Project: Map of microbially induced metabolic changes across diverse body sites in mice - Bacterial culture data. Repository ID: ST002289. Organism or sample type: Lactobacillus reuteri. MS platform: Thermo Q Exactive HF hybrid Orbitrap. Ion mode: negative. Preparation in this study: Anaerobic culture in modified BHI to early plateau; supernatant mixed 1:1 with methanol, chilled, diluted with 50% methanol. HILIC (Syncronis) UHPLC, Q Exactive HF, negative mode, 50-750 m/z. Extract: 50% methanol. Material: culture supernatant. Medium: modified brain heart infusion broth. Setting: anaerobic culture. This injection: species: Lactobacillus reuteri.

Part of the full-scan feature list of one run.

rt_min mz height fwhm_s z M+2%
3.80 89.030 2.2e4 6 - -
3.80 246.846 1.4e4 27 - -
3.81 91.029 8.5e4 5 - -
3.81 231.076 2.6e4 8 - -
3.83 222.810 5.4e4 4 - -
3.83 215.103 4.5e4 7 1 -
3.83 266.825 1.7e4 3 - -
3.83 247.107 1.4e4 7 - -
3.83 151.947 1.4e4 18 - -
3.83 285.054 1.3e4 8 - -
3.84 93.009 7.9e4 11 - -
3.84 89.019 1.8e4 16 - -
3.85 93.045 1.1e5 9 - -
3.85 148.007 2.9e4 8 - -
3.86 230.066 3.0e4 5 - -
3.86 89.030 2.4e4 10 - -
3.86 229.047 2.1e4 11 - -
3.86 309.173 1.9e4 4 - -
3.86 89.018 1.6e4 13 - -
3.86 193.071 1.2e4 10 - -
3.88 159.077 8.3e4 5 - -
3.88 227.959 1.7e4 14 - -
3.89 116.920 1.0e5 5 - -
3.89 283.102 5.0e4 9 - -
3.89 270.941 2.8e4 80 - -
3.89 290.862 2.8e4 10 - -
3.89 267.855 2.6e4 10 - -
3.89 269.853 1.8e4 10 - -
3.89 261.090 1.1e4 6 - -
3.90 222.810 6.4e4 3 - -
3.90 300.119 2.7e4 7 - -
3.90 325.118 2.4e4 6 1 -
3.90 299.033 2.1e4 5 - -
3.90 240.134 1.7e4 8 - -
3.91 89.040 8.7e4 4 - -
3.91 246.064 1.2e4 8 - -
3.92 156.066 2.6e4 8 - -
3.92 176.874 2.0e4 16 - -
3.93 89.040 7.9e4 5 - -
3.93 256.093 4.3e4 8 1 -
